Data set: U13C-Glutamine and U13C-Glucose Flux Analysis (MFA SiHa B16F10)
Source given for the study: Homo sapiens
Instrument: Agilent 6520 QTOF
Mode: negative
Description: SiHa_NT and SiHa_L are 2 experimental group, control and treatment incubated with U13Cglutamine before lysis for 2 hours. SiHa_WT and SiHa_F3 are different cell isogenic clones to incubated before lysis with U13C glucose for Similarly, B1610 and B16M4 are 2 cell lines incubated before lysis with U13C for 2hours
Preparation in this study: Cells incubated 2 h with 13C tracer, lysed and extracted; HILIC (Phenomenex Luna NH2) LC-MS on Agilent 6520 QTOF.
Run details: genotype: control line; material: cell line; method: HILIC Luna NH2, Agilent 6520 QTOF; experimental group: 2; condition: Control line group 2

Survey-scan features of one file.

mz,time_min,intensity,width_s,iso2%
373.125,5.15,7.2e3,27,-
772.528,5.17,4.8e3,33,-
518.227,5.17,4.8e3,47,-
1040.040,5.18,3.7e4,4,-
966.000,5.18,2.2e4,4,-
389.163,5.18,1.6e4,27,-
192.049,5.18,1.4e4,38,-
982.995,5.18,6.3e3,4,-
866.578,5.18,6.0e3,44,-
1001.920,5.18,5.0e3,4,-
519.179,5.22,5.6e3,29,-
376.151,5.23,4.7e3,32,-
865.571,5.23,4.5e3,46,-
493.195,5.25,1.2e4,23,-
421.174,5.25,6.6e3,44,-
345.130,5.25,5.5e3,7,-
129.055,5.27,5.0e4,52,-
390.157,5.27,6.6e3,33,-
289.097,5.27,5.1e3,21,-
383.145,5.28,1.3e4,34,-
203.082,5.32,1.1e5,35,-
863.565,5.32,1.4e4,36,-
498.288,5.32,5.3e3,38,13
367.106,5.32,4.5e3,41,-
148.043,5.35,5.1e4,53,-
460.184,5.37,7.0e3,36,-
722.512,5.40,2.2e4,44,-
307.112,5.42,1.2e5,54,8
615.230,5.42,1.1e4,44,19
229.133,5.42,8.6e3,56,-
343.089,5.45,7.6e3,78,-
723.515,5.52,1.1e4,43,-
1040.038,5.55,3.2e4,4,-
966.000,5.55,2.0e4,4,-
982.995,5.55,6.6e3,4,-
328.109,5.58,8.9e3,45,-
179.055,5.62,1.0e5,88,-
239.076,5.67,2.2e4,79,-
748.527,5.68,1.5e4,59,-
180.059,5.68,7.6e3,94,-
1040.039,5.75,3.6e4,4,-
966.000,5.75,2.2e4,4,-
982.994,5.75,7.3e3,4,-
999.921,5.75,5.4e3,4,-
749.529,5.78,8.0e3,80,-
114.056,5.78,7.2e3,59,-
161.045,5.80,5.3e3,91,-
955.972,5.82,3.2e4,4,32
1040.040,5.82,3.2e4,4,-
966.000,5.82,2.6e4,4,-
982.995,5.82,7.9e3,4,-
1176.233,5.82,4.5e3,4,-
370.107,5.83,1.9e4,47,-
221.012,5.83,5.4e3,45,-
1040.040,5.92,2.2e4,4,-
966.001,5.92,2.0e4,4,-
61.989,5.92,7.1e3,48,-
248.971,6.00,7.9e3,455,-
955.972,6.08,4.1e4,4,33
1040.039,6.08,3.7e4,4,-
966.000,6.08,3.2e4,4,8
805.984,6.08,2.8e4,4,-
982.992,6.08,8.6e3,7,-
999.920,6.08,5.8e3,4,94
221.049,6.37,5.2e3,11,-
221.052,6.38,6.2e3,34,-
389.125,6.48,7.5e3,65,-
242.079,6.52,1.5e4,113,-
319.126,6.52,1.0e4,109,-
130.053,6.52,5.7e3,88,-
318.100,6.57,8.0e3,96,-
353.148,6.65,6.3e3,191,-
352.083,6.68,4.7e3,71,-
171.006,6.77,9.5e3,90,-
371.059,6.77,9.3e3,27,-
316.116,6.80,2.5e4,102,-
245.090,6.80,5.9e3,106,-
818.591,6.88,1.4e4,57,-
821.596,6.92,9.0e3,57,-
572.481,6.92,5.2e3,46,-
819.594,6.93,6.8e3,61,-
820.581,6.95,6.7e3,56,-
154.946,6.98,1.2e4,181,-
822.599,7.00,4.7e3,59,-
172.957,7.03,1.8e4,190,-
285.099,7.03,6.0e3,236,-
417.073,7.05,1.1e4,4,-
766.538,7.22,1.4e4,41,-
440.178,7.22,4.5e3,50,-
406.155,7.25,4.9e3,93,-
242.175,7.27,1.5e4,21,-
437.168,7.27,1.2e4,55,-
767.541,7.27,6.5e3,42,-
742.538,7.27,4.8e3,56,-
192.065,7.38,2.4e4,21,-
834.528,7.40,1.6e4,28,-
193.061,7.40,4.6e3,27,-
955.972,7.52,3.0e4,4,-
1040.040,7.52,2.0e4,4,-
966.001,7.52,1.8e4,4,-
957.970,7.52,9.9e3,4,-
176.041,7.52,7.2e3,82,-
982.996,7.52,5.6e3,4,-
837.545,7.55,1.0e4,44,-
836.543,7.60,1.7e4,41,-
810.528,7.72,6.9e3,38,-
202.048,7.85,7.7e3,66,-
163.038,7.85,7.6e3,55,-
399.095,7.85,5.2e3,52,-
121.028,7.85,4.3e3,31,-
180.065,7.87,3.1e5,56,-
1040.043,7.88,3.4e4,4,-
966.002,7.88,2.1e4,4,-
957.970,7.88,9.5e3,4,-
982.999,7.88,6.8e3,4,-
956.977,7.88,6.2e3,5,-
999.922,7.88,5.1e3,6,99
383.121,7.90,1.0e4,46,-
392.137,7.90,6.0e3,57,-
786.528,7.93,2.0e4,30,-
838.553,7.93,5.9e3,70,-
327.061,7.97,6.2e3,33,-
146.026,7.97,4.7e3,45,-
760.512,7.98,1.7e4,31,20
812.543,8.02,1.1e4,38,-
178.049,8.03,1.9e4,37,-
1040.041,8.05,2.7e4,4,-
966.002,8.05,1.9e4,4,-
166.016,8.15,6.1e3,35,-
125.005,8.15,4.4e3,37,-
124.006,8.17,8.3e4,40,-
126.003,8.20,4.6e3,43,-
955.974,8.23,3.0e4,4,-
1040.042,8.23,2.9e4,4,6
966.003,8.23,2.1e4,4,-
957.972,8.23,1.1e4,4,-
982.996,8.23,6.2e3,4,-
750.543,8.32,5.0e3,72,-
1040.040,8.37,3.3e4,4,-
955.972,8.37,3.0e4,4,-
966.002,8.37,1.9e4,4,-
982.996,8.37,6.9e3,4,-
119.036,8.70,5.2e4,4,-
1040.040,8.70,4.9e4,4,-
805.984,8.70,2.7e4,4,-
966.001,8.70,2.2e4,4,-
982.993,8.70,6.8e3,4,-
1001.917,8.70,5.4e3,4,-
999.922,8.70,4.8e3,4,-
571.495,8.72,4.9e3,63,-
965.998,8.77,9.6e3,5,-
1040.038,8.78,1.7e4,4,-
443.129,9.03,5.2e3,99,-
118.049,9.07,8.5e4,77,-
325.029,9.07,5.4e3,86,-
441.130,9.08,1.1e4,98,-
247.039,9.10,2.2e4,92,-
1040.039,9.13,1.8e4,4,-
966.001,9.13,9.8e3,4,-
261.054,9.13,6.5e3,80,-
74.024,9.15,1.2e4,64,-
249.036,9.17,9.3e3,95,-
345.088,9.17,5.5e3,89,-
789.547,9.25,1.5e4,73,-
274.049,9.25,4.8e3,58,-
790.550,9.42,5.8e3,75,-
223.048,9.42,5.6e3,58,-
788.543,9.43,3.1e4,75,-
221.051,9.43,1.5e4,70,-
131.081,9.50,1.8e4,53,-
145.060,9.52,7.6e3,35,13
174.086,9.53,2.8e4,45,-
330.918,9.65,7.5e3,34,-
312.907,9.75,5.6e3,31,-
208.933,9.75,5.0e3,47,-
258.920,9.77,1.4e4,31,-
367.242,9.78,6.0e3,86,-
955.971,9.87,3.3e4,45,35
273.985,9.87,7.1e3,20,-
216.068,9.88,1.0e4,14,-
219.079,9.90,1.4e4,10,-
186.112,9.90,6.7e3,15,-
270.975,9.90,5.6e3,19,-
224.022,9.92,2.6e4,13,11
227.032,9.92,1.6e4,13,-
181.050,9.92,1.2e4,14,-
301.999,9.92,1.0e4,12,-
205.062,9.93,4.2e4,10,-
202.052,9.93,3.3e4,10,-
221.012,9.93,1.0e4,11,-
201.056,9.93,8.2e3,10,-
305.009,9.93,5.8e3,14,-
204.065,9.95,1.2e4,11,-
115.021,9.95,6.5e3,14,-
207.077,9.97,5.0e3,11,-
190.051,10.00,1.1e5,9,-
193.061,10.00,6.9e4,9,-
187.041,10.00,4.3e4,9,-
189.052,10.00,3.5e4,9,-
192.063,10.00,2.1e4,10,-
186.045,10.00,9.8e3,10,-
291.997,10.03,5.9e3,14,-
321.080,10.17,6.3e3,22,-
322.077,10.18,2.4e4,21,-
254.079,10.22,1.9e4,21,-
438.164,10.22,9.5e3,24,-
218.103,10.23,3.3e5,20,2
437.211,10.23,1.3e4,15,-
256.076,10.23,6.9e3,23,-
323.079,10.23,4.4e3,22,-
445.199,10.25,5.2e3,15,-
146.081,10.27,1.4e4,21,-
128.035,10.40,2.8e4,18,-
154.062,10.42,7.6e4,39,-
805.985,10.43,1.8e4,4,-
1040.040,10.43,1.6e4,4,-
966.000,10.43,1.3e4,4,-
152.995,10.43,7.0e3,18,-
255.232,10.43,4.3e3,74,-
214.048,10.53,1.8e4,30,-
146.045,10.65,1.6e4,20,-
148.052,10.68,7.2e3,18,-
154.947,10.80,1.1e4,65,-
176.044,10.92,7.3e3,56,-
188.939,11.03,4.9e3,21,-
254.960,11.05,4.3e3,68,-
273.127,11.18,1.3e4,21,-
139.043,11.23,7.0e3,19,-
1040.039,11.25,9.8e3,4,-
966.000,11.25,8.0e3,4,-
135.030,11.27,1.6e4,20,-
216.098,11.32,2.0e4,30,-
340.989,11.45,5.1e3,86,-
298.102,11.50,4.9e3,29,-
306.026,11.63,4.6e3,66,-
263.012,11.67,8.7e3,100,-
633.032,11.67,6.8e3,49,-
504.995,11.67,5.1e3,61,-
405.156,11.68,8.1e3,55,-
271.099,11.70,5.3e3,58,-
614.983,11.70,5.2e3,65,-
422.992,11.70,4.6e3,67,-
141.017,11.72,2.8e5,89,-
469.028,11.72,2.1e4,55,-
656.994,11.72,7.7e3,56,-
116.970,11.72,4.8e3,95,-
305.022,11.73,4.4e4,68,-
387.025,11.73,4.1e4,63,-
345.015,11.75,2.5e4,82,-
362.973,11.75,4.5e3,95,-
427.017,11.77,1.6e4,73,-
142.020,11.77,1.4e4,88,-
551.030,11.77,1.3e4,53,-
59.015,11.78,5.5e4,96,-
509.019,11.78,9.5e3,61,-
223.020,11.80,2.5e4,75,-
388.028,11.82,5.8e3,63,-
574.992,11.88,1.3e4,63,-
532.982,11.88,8.0e3,77,-
492.989,11.90,1.8e4,76,-
410.987,11.95,2.6e4,86,-
358.943,12.13,4.5e3,116,-
1040.039,12.23,8.7e3,4,-
966.001,12.23,7.6e3,4,-
151.026,12.30,1.4e4,19,-
450.979,12.33,8.2e3,95,-
328.984,12.37,2.2e4,112,-
181.009,12.40,6.7e3,136,-
246.981,12.43,2.1e4,133,-
280.969,12.45,4.3e3,122,-
368.976,12.48,1.0e4,113,-
286.973,12.62,9.5e3,81,-
173.104,12.62,8.7e3,58,-
434.948,12.65,5.6e3,75,-
352.945,12.72,7.0e3,69,-
176.983,12.73,2.1e4,167,-
310.933,12.83,4.4e3,66,-
204.970,12.90,7.5e3,78,-
270.941,13.13,6.5e3,74,-
198.965,13.15,6.2e3,100,-
1040.038,13.22,9.9e3,4,-
965.999,13.22,8.0e3,4,-
957.971,13.22,4.9e3,4,-
167.021,13.25,6.2e3,17,-
254.960,13.27,4.8e3,94,-
400.867,13.37,6.6e3,42,-
294.903,13.38,1.2e4,94,-
334.895,13.40,6.8e3,90,-
154.012,13.52,6.1e3,17,-
135.040,13.55,5.1e3,18,-
132.031,13.58,1.0e4,18,-
148.052,13.65,2.5e4,18,-
151.062,13.65,6.2e3,18,-
146.046,13.67,4.5e4,18,-
149.056,13.67,1.3e4,18,-
170.034,13.67,1.2e4,20,-
150.059,13.67,1.1e4,19,-
147.049,13.67,9.4e3,20,-
171.037,13.67,6.6e3,19,-
128.035,13.67,5.7e3,17,-
172.041,13.67,5.0e3,20,-
273.992,13.68,6.6e3,22,-
168.028,13.70,2.0e4,20,-
208.020,13.70,4.9e3,20,-
275.999,13.72,4.6e3,23,-
145.098,13.88,2.2e4,51,-
188.939,13.93,2.5e4,92,-
156.953,13.93,4.6e3,104,-
228.931,13.95,9.8e3,95,-
545.069,14.05,4.9e3,22,14
122.968,14.12,1.1e4,53,-
78.960,14.72,7.7e3,22,-
275.122,14.72,4.9e3,18,-
168.043,14.73,3.3e4,22,-
242.080,14.73,2.9e4,22,-
122.980,14.73,9.9e3,21,-
483.094,14.73,4.4e3,15,-
182.059,14.75,1.5e4,23,-
244.055,14.75,9.0e3,26,-
96.970,14.78,1.4e4,23,-
278.047,14.78,9.0e3,22,-
119.036,15.20,3.2e4,4,-
1040.037,15.20,1.5e4,4,-
965.999,15.20,7.2e3,4,-
174.956,15.25,4.3e3,106,-
310.089,15.30,1.7e4,23,-
328.058,15.30,1.6e4,23,-
306.076,15.31,8.9e4,22,-
308.083,15.31,4.4e4,20,-
309.086,15.33,2.3e4,21,-
311.092,15.33,1.0e4,23,12
350.040,15.36,4.9e3,25,-
330.065,15.38,7.8e3,24,-
331.070,15.40,4.5e3,21,-
353.049,15.43,1.7e5,20,-
199.969,15.45,6.7e3,15,-
375.030,15.46,8.9e3,19,14
355.050,15.48,1.2e4,18,-
527.168,15.48,9.0e3,21,-
980.016,15.50,2.6e5,4,4
119.036,15.50,5.7e4,4,-
805.984,15.50,3.8e4,4,-
1040.035,15.50,3.3e4,4,-
955.970,15.50,2.1e4,4,37
965.997,15.50,1.9e4,4,-
295.043,15.50,8.0e3,19,16
982.996,15.50,7.4e3,4,-
705.991,15.50,4.6e3,4,-
999.919,15.50,4.6e3,4,-
526.165,15.53,2.8e4,21,-
308.108,15.68,2.4e4,7,-
229.135,15.68,2.1e4,16,-
373.084,15.68,1.2e4,18,13
307.112,15.70,1.1e5,17,-
355.073,15.70,1.1e4,14,-
328.113,15.70,1.1e4,15,-
333.091,15.71,7.1e3,19,-
289.102,15.73,3.5e4,18,10
188.057,15.86,5.2e3,15,-
174.041,15.88,4.1e4,16,-
176.047,15.88,2.8e4,16,-
177.050,15.88,1.7e4,17,-
179.057,15.88,8.3e3,15,-
132.058,15.90,4.5e3,16,-
178.054,15.91,1.1e4,16,-
161.046,15.91,8.2e3,15,-
130.052,15.91,7.0e3,16,-
163.053,15.93,4.9e3,16,-
232.011,15.96,4.3e3,18,-
136.025,16.08,2.0e4,19,-
117.018,16.08,9.9e3,19,-
115.005,16.08,9.4e3,20,-
133.015,16.10,3.4e4,21,-
137.028,16.11,6.8e3,24,-
135.022,16.13,1.5e4,20,-
134.019,16.13,7.4e3,21,-
118.016,16.13,5.1e3,20,-
611.090,16.15,9.6e3,24,-
612.093,16.16,8.5e3,25,-
617.110,16.18,7.8e3,24,-
606.073,16.18,7.1e3,24,-
614.099,16.18,6.7e3,24,-
613.098,16.20,6.3e3,25,-
619.117,16.21,7.4e3,24,-
194.939,16.21,5.9e3,90,-
805.984,16.23,2.0e4,4,-
1040.035,16.23,1.7e4,4,-
965.998,16.23,7.9e3,4,-
598.065,16.28,5.4e3,18,-
447.061,16.28,4.4e3,20,-
573.073,16.28,4.4e3,22,-
578.091,16.30,8.6e3,21,-
576.084,16.31,1.9e4,20,-
425.080,16.31,1.8e4,17,-
571.067,16.31,1.1e4,20,-
428.089,16.31,6.5e3,16,-
429.091,16.31,5.6e3,17,-
575.081,16.31,5.4e3,22,-
308.080,16.31,5.1e3,18,-
427.085,16.33,1.1e4,20,-
